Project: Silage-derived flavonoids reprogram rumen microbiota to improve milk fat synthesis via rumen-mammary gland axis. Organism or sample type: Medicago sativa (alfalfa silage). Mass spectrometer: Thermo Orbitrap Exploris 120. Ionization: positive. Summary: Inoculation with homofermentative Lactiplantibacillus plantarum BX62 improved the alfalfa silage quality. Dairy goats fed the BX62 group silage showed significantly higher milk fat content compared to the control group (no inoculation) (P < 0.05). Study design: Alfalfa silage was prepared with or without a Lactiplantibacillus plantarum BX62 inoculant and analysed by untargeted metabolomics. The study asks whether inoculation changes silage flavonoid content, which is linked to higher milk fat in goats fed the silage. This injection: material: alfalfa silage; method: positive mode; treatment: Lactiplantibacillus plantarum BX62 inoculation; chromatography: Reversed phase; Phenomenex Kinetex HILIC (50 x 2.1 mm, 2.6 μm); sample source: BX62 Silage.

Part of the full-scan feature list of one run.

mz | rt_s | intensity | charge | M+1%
291.1952 | 275 | 8.7e6 | 1 | 21
259.2053 | 275 | 4.2e6 | - | -
380.2777 | 275 | 1.5e6 | - | -
653.4386 | 275 | 1.5e6 | - | -
179.1428 | 276 | 8.4e6 | 1 | 14
333.1824 | 276 | 4.1e6 | 1 | 19
103.0863 | 276 | 3.7e6 | - | -
76.0392 | 276 | 3.2e6 | - | -
74.0599 | 276 | 2.5e6 | - | -
99.0550 | 276 | 2.2e6 | - | -
617.4219 | 276 | 2.1e6 | 1 | 50
439.3572 | 276 | 2.1e6 | - | -
666.5298 | 276 | 2.1e6 | 1 | 44
419.2769 | 276 | 2.0e6 | 1 | 35
83.0602 | 276 | 1.7e6 | - | -
377.2296 | 276 | 3.9e6 | 1 | 21
611.4280 | 276 | 3.7e6 | - | -
418.3052 | 276 | 2.0e6 | 1 | 28
470.3841 | 276 | 1.8e6 | - | -
612.4678 | 276 | 1.5e6 | - | -
355.2476 | 276 | 1.3e6 | - | -
406.2948 | 276 | 5.9e6 | 1 | 26
405.2609 | 276 | 4.7e6 | - | -
285.2057 | 276 | 1.9e6 | - | -
385.3421 | 276 | 1.9e6 | - | -
428.2770 | 276 | 1.8e6 | 1 | 28
611.2502 | 276 | 1.5e6 | 1 | 37
273.2056 | 276 | 1.4e6 | - | -
614.4837 | 277 | 7.0e6 | 1 | 35
619.4396 | 277 | 4.8e6 | 1 | 36
430.2928 | 277 | 4.7e6 | 1 | 29
622.5040 | 277 | 4.3e6 | 1 | 44
557.4567 | 277 | 4.1e6 | 1 | 42
388.3419 | 277 | 3.4e6 | 1 | 27
670.5611 | 277 | 2.0e6 | 1 | 45
391.2456 | 277 | 1.8e6 | - | -
434.3108 | 277 | 1.8e6 | - | -
612.4319 | 277 | 1.6e6 | - | -
381.2405 | 277 | 1.4e6 | - | -
570.4208 | 277 | 1.4e6 | - | -
444.2780 | 277 | 1.4e6 | - | -
963.4914 | 277 | 3.3e6 | 1 | 56
597.4579 | 277 | 3.2e6 | 1 | 36
404.3005 | 277 | 1.6e6 | 1 | 39
340.2841 | 278 | 4.2e6 | 1 | 25
374.2898 | 278 | 3.4e6 | - | -
249.2210 | 278 | 1.9e6 | - | -
356.3157 | 278 | 1.8e6 | - | -
215.1639 | 278 | 1.3e6 | - | -
520.4359 | 278 | 1.3e6 | - | -
389.2662 | 278 | 4.9e6 | - | -
407.2770 | 278 | 3.6e6 | - | -
388.3056 | 278 | 2.7e6 | 1 | 29
435.2713 | 278 | 2.5e6 | - | -
344.3156 | 278 | 1.7e6 | - | -
526.3941 | 278 | 1.5e6 | 1 | 41
463.3042 | 278 | 1.4e6 | - | -
310.2373 | 278 | 9.4e6 | 1 | 19
353.2673 | 278 | 5.0e6 | - | -
331.2837 | 278 | 2.6e6 | - | -
409.2735 | 278 | 2.5e6 | - | -
351.2889 | 278 | 2.4e6 | - | -
413.2892 | 278 | 1.5e6 | - | -
237.1846 | 278 | 1.4e6 | - | -
296.1983 | 278 | 1.3e6 | - | -
278.1879 | 278 | 1.3e6 | - | -
396.3105 | 279 | 3.4e6 | 1 | 31
716.5521 | 279 | 2.2e6 | 1 | 48
354.2623 | 279 | 1.8e6 | - | -
721.5071 | 279 | 1.6e6 | 1 | 42
203.1791 | 279 | 3.3e6 | 1 | 16
327.2531 | 279 | 1.8e6 | - | -
309.2786 | 280 | 3.7e6 | 1 | 22
378.2995 | 280 | 3.4e6 | 1 | 26
322.2362 | 280 | 1.8e6 | - | -
358.2947 | 280 | 9.2e6 | 1 | 22
331.2243 | 280 | 8.5e6 | 1 | 20
219.1741 | 280 | 7.5e6 | 1 | 13
349.2734 | 280 | 6.3e6 | 1 | 20
323.2215 | 280 | 6.0e6 | 1 | 21
345.2033 | 280 | 4.2e6 | 1 | 19
670.5097 | 280 | 1.3e6 | - | -
345.1827 | 280 | 1.3e6 | - | -
387.2560 | 280 | 1.2e6 | - | -
345.2997 | 280 | 6.0e6 | - | -
840.5459 | 280 | 2.6e6 | 1 | 50
258.2425 | 280 | 1.9e6 | - | -
423.2715 | 281 | 9.0e6 | 1 | 17
845.5013 | 281 | 5.4e6 | 1 | 47
446.2877 | 281 | 4.9e6 | 1 | 24
314.2685 | 281 | 4.7e6 | 1 | 20
342.2997 | 281 | 2.8e6 | - | -
418.2923 | 281 | 2.6e6 | - | -
355.2841 | 281 | 2.4e6 | - | -
453.3185 | 281 | 1.8e6 | 1 | 38
502.3555 | 281 | 1.5e6 | - | -
398.3265 | 281 | 1.4e6 | - | -
483.3224 | 281 | 1.3e6 | - | -
390.2701 | 281 | 1.3e6 | - | -
386.3264 | 281 | 7.4e6 | 1 | 24
597.5091 | 281 | 6.1e6 | 1 | 39
375.2504 | 281 | 5.7e6 | 1 | 23
565.2443 | 281 | 5.6e6 | 1 | 38
241.1796 | 281 | 5.5e6 | - | -
352.2840 | 281 | 4.8e6 | 1 | 25
643.4183 | 281 | 4.0e6 | 1 | 34
335.1980 | 281 | 3.3e6 | - | -
489.3185 | 281 | 3.2e6 | 1 | 33
547.3605 | 281 | 2.2e6 | 1 | 42
525.3922 | 281 | 2.2e6 | - | -
371.3263 | 281 | 2.2e6 | - | -
201.1483 | 281 | 2.2e6 | - | -
195.1377 | 281 | 2.0e6 | - | -
283.2266 | 281 | 1.9e6 | - | -
289.2159 | 281 | 1.7e6 | - | -
503.4092 | 281 | 1.4e6 | 1 | 49
487.3757 | 281 | 1.3e6 | - | -
413.2672 | 281 | 1.3e6 | - | -
317.2472 | 281 | 1.3e6 | - | -
411.3100 | 281 | 1.2e6 | - | -
639.2451 | 281 | 9.3e6 | 1 | 38
672.5252 | 281 | 7.1e6 | 1 | 39
299.2579 | 281 | 6.6e6 | 1 | 16
377.2663 | 281 | 6.1e6 | 1 | 25
655.4987 | 281 | 5.6e6 | 1 | 39
403.2457 | 281 | 5.1e6 | 1 | 25
677.4803 | 281 | 3.7e6 | 1 | 39
349.2524 | 281 | 3.4e6 | - | -
554.5140 | 281 | 3.3e6 | 1 | 48
645.4333 | 281 | 3.2e6 | 1 | 38
421.2926 | 281 | 3.2e6 | 1 | 35
423.3097 | 281 | 2.2e6 | - | -
430.3163 | 281 | 2.2e6 | 1 | 36
377.3046 | 281 | 2.2e6 | - | -
469.3657 | 281 | 2.1e6 | - | -
417.2983 | 281 | 2.1e6 | - | -
647.4505 | 281 | 2.0e6 | 1 | 40
413.3020 | 281 | 2.0e6 | - | -
415.2822 | 281 | 2.0e6 | - | -
635.4149 | 281 | 1.9e6 | 1 | 43
398.2899 | 281 | 1.9e6 | - | -
193.1584 | 281 | 1.8e6 | - | -
491.3728 | 281 | 1.8e6 | - | -
485.3241 | 281 | 1.8e6 | - | -
207.1741 | 281 | 1.8e6 | - | -
391.2827 | 281 | 1.7e6 | - | -
403.2816 | 281 | 1.7e6 | - | -
635.2864 | 281 | 1.6e6 | - | -
163.1227 | 281 | 1.6e6 | - | -
179.1428 | 281 | 1.6e6 | - | -
431.2768 | 281 | 1.4e6 | - | -
394.2942 | 281 | 1.3e6 | - | -
189.1635 | 281 | 1.3e6 | - | -
707.4613 | 281 | 1.3e6 | - | -
185.1533 | 281 | 1.2e6 | - | -
298.2737 | 282 | 8.3e6 | 1 | 22
320.2557 | 282 | 7.2e6 | 1 | 19
367.2629 | 282 | 6.7e6 | 1 | 23
576.4985 | 282 | 6.4e6 | 1 | 36
665.2967 | 282 | 4.9e6 | 1 | 45
923.4994 | 282 | 4.2e6 | 1 | 54
433.2924 | 282 | 3.9e6 | 1 | 26
440.2794 | 282 | 3.8e6 | 1 | 30
409.2929 | 282 | 3.6e6 | - | -
811.4468 | 282 | 3.3e6 | 1 | 45
462.2617 | 282 | 3.0e6 | - | -
699.4444 | 282 | 2.8e6 | 1 | 57
657.3977 | 282 | 2.6e6 | 1 | 37
321.2783 | 282 | 2.4e6 | - | -
709.4771 | 282 | 2.3e6 | 1 | 51
435.3081 | 282 | 2.1e6 | - | -
531.3658 | 282 | 2.1e6 | 1 | 34
529.3503 | 282 | 2.1e6 | - | -
462.3217 | 282 | 1.9e6 | - | -
454.3530 | 282 | 1.8e6 | - | -
211.1690 | 282 | 1.6e6 | - | -
225.1847 | 282 | 1.5e6 | - | -
481.3296 | 282 | 1.4e6 | - | -
617.4066 | 282 | 1.4e6 | - | -
395.2559 | 282 | 1.3e6 | - | -
197.1533 | 282 | 1.3e6 | - | -
476.3352 | 282 | 1.3e6 | - | -
641.4038 | 282 | 1.3e6 | - | -
401.2665 | 282 | 1.3e6 | - | -
280.2632 | 282 | 6.4e6 | 1 | 21
464.2770 | 282 | 4.1e6 | 1 | 29
357.2996 | 282 | 4.1e6 | - | -
423.2507 | 282 | 2.3e6 | - | -
599.4100 | 282 | 1.8e6 | - | -
487.3413 | 282 | 1.5e6 | - | -
455.3531 | 282 | 1.5e6 | - | -
97.1009 | 282 | 1.4e6 | - | -
795.4531 | 282 | 1.2e6 | - | -
400.3418 | 283 | 2.6e6 | 1 | 25
619.3636 | 283 | 2.5e6 | 1 | 39
355.2456 | 283 | 1.4e6 | - | -
402.3579 | 283 | 1.3e6 | - | -
774.5928 | 283 | 3.2e6 | 1 | 40
757.5655 | 283 | 2.0e6 | 1 | 72
421.2559 | 283 | 1.5e6 | - | -
526.4463 | 283 | 1.3e6 | - | -
779.5495 | 283 | 1.2e6 | 1 | 76
372.3107 | 283 | 2.5e6 | 1 | 22
455.3848 | 283 | 1.6e6 | - | -
608.2068 | 283 | 1.6e6 | - | -
629.2368 | 284 | 6.2e6 | 1 | 34
639.2812 | 284 | 4.1e6 | 1 | 40
287.2215 | 284 | 2.4e6 | - | -
309.2043 | 284 | 1.8e6 | - | -
468.2955 | 284 | 1.7e6 | 1 | 33
639.3176 | 284 | 3.5e6 | 1 | 45
344.2780 | 284 | 3.2e6 | 1 | 22
354.2628 | 284 | 1.8e6 | - | -
349.2369 | 284 | 1.7e6 | - | -
394.3062 | 285 | 4.1e6 | - | -
338.2682 | 285 | 3.8e6 | 1 | 20
393.2611 | 285 | 2.3e6 | - | -
251.2366 | 285 | 1.7e6 | - | -
595.2550 | 285 | 6.4e6 | 1 | 36
76.0392 | 285 | 4.4e6 | - | -
309.2784 | 285 | 8.1e6 | 1 | 23
367.2819 | 285 | 7.5e6 | 1 | 20
327.2890 | 285 | 4.0e6 | - | -
356.2789 | 285 | 3.3e6 | 1 | 21
388.3054 | 285 | 3.1e6 | 1 | 30
390.3575 | 285 | 1.3e6 | - | -
392.2704 | 285 | 1.2e6 | - | -
730.5679 | 286 | 7.6e6 | 1 | 43
344.2556 | 286 | 5.7e6 | 1 | 20
713.5406 | 286 | 5.0e6 | 1 | 37
735.5228 | 286 | 4.4e6 | 1 | 41
460.3430 | 286 | 1.7e6 | - | -
428.3001 | 286 | 1.6e6 | 1 | 35
397.2735 | 286 | 1.6e6 | - | -
431.3521 | 286 | 1.4e6 | - | -
611.2772 | 286 | 1.3e6 | - | -
423.3618 | 286 | 6.6e6 | 1 | 36
333.2398 | 286 | 5.4e6 | 1 | 18
261.2209 | 286 | 4.4e6 | 1 | 23
437.2662 | 286 | 2.8e6 | 1 | 29
408.3100 | 286 | 2.6e6 | 1 | 33
311.2579 | 286 | 2.3e6 | - | -
607.2029 | 286 | 2.1e6 | - | -
341.2835 | 286 | 1.8e6 | - | -
243.2104 | 286 | 1.4e6 | - | -
336.2528 | 286 | 6.2e6 | 1 | 22
815.6070 | 286 | 1.9e6 | 1 | 52
349.2520 | 286 | 1.8e6 | 1 | 33
214.2163 | 286 | 1.3e6 | - | -
653.2961 | 287 | 8.1e6 | 1 | 44
341.2682 | 287 | 5.8e6 | 1 | 23
420.2741 | 287 | 5.1e6 | 1 | 24
832.6345 | 287 | 3.4e6 | 1 | 44
353.3045 | 287 | 3.0e6 | - | -
74.0599 | 287 | 2.8e6 | - | -
837.5900 | 287 | 1.9e6 | 1 | 51
383.2788 | 287 | 1.8e6 | - | -
551.2649 | 287 | 1.5e6 | - | -
259.2052 | 287 | 5.9e6 | 1 | 24
701.3504 | 287 | 4.1e6 | 1 | 39
696.3945 | 287 | 3.1e6 | 1 | 49
257.1896 | 287 | 2.9e6 | - | -
663.4596 | 287 | 2.4e6 | 1 | 56
249.1845 | 287 | 1.9e6 | - | -
241.1946 | 287 | 1.8e6 | - | -
627.4998 | 287 | 1.3e6 | - | -
361.2345 | 288 | 8.4e6 | 1 | 20
303.2317 | 288 | 6.8e6 | 1 | 19
368.3159 | 288 | 4.2e6 | 1 | 27
359.1978 | 288 | 3.8e6 | 1 | 20
352.2455 | 288 | 3.0e6 | 1 | 24
375.3214 | 288 | 2.2e6 | - | -
170.1172 | 288 | 2.2e6 | - | -
155.1064 | 288 | 1.9e6 | - | -
109.1009 | 288 | 1.8e6 | - | -
367.2628 | 288 | 1.6e6 | - | -
452.3366 | 288 | 1.6e6 | - | -
436.3055 | 288 | 1.6e6 | - | -
361.2140 | 288 | 1.5e6 | - | -
628.5008 | 288 | 1.3e6 | - | -
330.2999 | 288 | 6.5e6 | 1 | 23
278.2475 | 288 | 5.1e6 | 1 | 21
459.3457 | 288 | 1.8e6 | - | -
334.3098 | 288 | 1.8e6 | - | -
526.4480 | 288 | 1.5e6 | - | -
372.2738 | 288 | 1.5e6 | - | -
510.3771 | 288 | 1.3e6 | - | -
398.3261 | 288 | 8.7e6 | 1 | 27
420.3068 | 288 | 1.7e6 | 1 | 44
409.2939 | 288 | 1.6e6 | - | -
310.2731 | 288 | 1.5e6 | - | -
331.2240 | 289 | 8.9e6 | 1 | 21
441.3365 | 289 | 5.9e6 | 1 | 28
380.3153 | 289 | 5.6e6 | 1 | 27
457.3308 | 289 | 4.4e6 | - | -
103.0863 | 289 | 3.3e6 | - | -
419.3145 | 289 | 2.2e6 | - | -
389.2661 | 289 | 1.9e6 | - | -
373.3055 | 289 | 1.7e6 | - | -
439.3574 | 289 | 1.4e6 | - | -
423.3258 | 289 | 1.4e6 | - | -
788.6087 | 289 | 6.7e6 | 1 | 46
793.5642 | 289 | 3.6e6 | 1 | 45
679.3688 | 289 | 1.5e6 | 1 | 49
829.5061 | 289 | 5.9e6 | 1 | 48
609.4512 | 289 | 5.5e6 | 1 | 40
771.5799 | 289 | 3.7e6 | 1 | 44
354.2994 | 289 | 2.4e6 | 1 | 21
824.5508 | 289 | 2.4e6 | 1 | 53
485.3370 | 289 | 1.8e6 | 1 | 35
827.4911 | 289 | 1.7e6 | 1 | 53
627.4230 | 289 | 1.6e6 | - | -
822.5353 | 289 | 1.5e6 | 1 | 56
466.2925 | 289 | 1.4e6 | 1 | 44
485.3623 | 289 | 1.3e6 | - | -
468.3882 | 289 | 1.2e6 | - | -
444.3107 | 290 | 9.4e6 | 1 | 30
426.3003 | 290 | 4.5e6 | 1 | 36
599.4454 | 290 | 2.8e6 | 1 | 41
890.6767 | 290 | 2.4e6 | 1 | 56
787.4986 | 290 | 1.7e6 | 1 | 48
437.3270 | 290 | 1.4e6 | 2 | 42
188.1278 | 291 | 4.1e6 | - | -
410.3261 | 291 | 3.6e6 | - | -
625.4464 | 291 | 2.4e6 | 1 | 41
429.3186 | 291 | 1.7e6 | - | -
488.3620 | 291 | 1.7e6 | 2 | 62
287.0547 | 291 | 1.5e6 | - | -
569.4211 | 291 | 1.4e6 | - | -
411.3259 | 291 | 4.4e6 | - | -
651.2813 | 291 | 4.0e6 | 1 | 41
393.2785 | 291 | 4.0e6 | 1 | 29
625.2648 | 291 | 2.8e6 | 1 | 42
253.2523 | 291 | 2.2e6 | - | -
509.4356 | 291 | 1.5e6 | 1 | 47
539.3949 | 291 | 1.3e6 | 2 | 71
458.3331 | 291 | 1.3e6 | - | -
344.3157 | 291 | 1.3e6 | - | -
683.4488 | 292 | 3.1e6 | 1 | 43
678.4942 | 292 | 2.3e6 | 1 | 37
449.3253 | 292 | 2.0e6 | - | -
833.3916 | 292 | 1.8e6 | - | -
398.3054 | 292 | 1.6e6 | 1 | 43
351.2525 | 292 | 1.2e6 | - | -
434.3226 | 292 | 5.7e6 | 1 | 30
433.3308 | 292 | 5.2e6 | - | -
503.3365 | 292 | 2.9e6 | 1 | 40
144.1017 | 292 | 2.3e6 | - | -
385.2923 | 292 | 2.1e6 | 1 | 26
556.4207 | 292 | 2.0e6 | 1 | 35
385.3425 | 292 | 1.4e6 | - | -
473.3240 | 292 | 1.4e6 | - | -
502.3159 | 292 | 1.4e6 | - | -
333.2397 | 292 | 4.8e6 | 1 | 23
457.3998 | 292 | 4.2e6 | 1 | 27
103.0863 | 292 | 2.5e6 | - | -
592.2911 | 292 | 2.4e6 | - | -
535.2699 | 292 | 2.4e6 | 1 | 32
363.3102 | 292 | 2.2e6 | - | -
530.3482 | 292 | 2.0e6 | - | -
851.6059 | 292 | 1.9e6 | 1 | 50
380.3365 | 292 | 1.8e6 | - | -
828.4372 | 292 | 1.8e6 | 1 | 46
251.2002 | 292 | 1.6e6 | - | -
704.5212 | 292 | 1.6e6 | - | -
485.2891 | 292 | 1.4e6 | - | -
243.2103 | 293 | 4.9e6 | 1 | 20
829.6239 | 293 | 4.4e6 | 1 | 41
846.6503 | 293 | 4.4e6 | 1 | 49
370.3315 | 293 | 4.1e6 | 1 | 22
247.2416 | 293 | 2.6e6 | - | -
440.3735 | 293 | 2.3e6 | - | -
356.3155 | 293 | 2.3e6 | - | -
88.0754 | 293 | 2.0e6 | - | -
948.7183 | 293 | 1.7e6 | 1 | 72
400.3054 | 293 | 5.7e6 | 1 | 25
381.2988 | 293 | 3.8e6 | 1 | 21
446.2934 | 293 | 2.9e6 | 1 | 24
1097.4906 | 293 | 2.6e6 | 1 | 73
466.3502 | 293 | 2.5e6 | 2 | 65
456.3686 | 293 | 2.4e6 | - | -
442.3538 | 293 | 1.7e6 | - | -
415.2820 | 293 | 1.7e6 | - | -
348.2889 | 293 | 1.7e6 | - | -
565.4037 | 294 | 2.8e6 | - | -
517.3844 | 294 | 2.2e6 | 2 | 61
438.3208 | 294 | 2.0e6 | - | -
513.4144 | 294 | 1.8e6 | 1 | 45
439.3212 | 294 | 1.6e6 | - | -
403.2821 | 294 | 1.5e6 | - | -
363.2890 | 294 | 1.5e6 | - | -
573.4878 | 294 | 1.5e6 | - | -
732.5517 | 294 | 1.5e6 | 1 | 46
211.1689 | 294 | 1.4e6 | - | -
685.4810 | 294 | 1.4e6 | - | -
225.1846 | 294 | 1.3e6 | - | -
426.3581 | 294 | 1.3e6 | - | -
197.1532 | 294 | 1.3e6 | - | -
525.8969 | 294 | 1.2e6 | - | -
254.2475 | 294 | 8.7e6 | 1 | 17
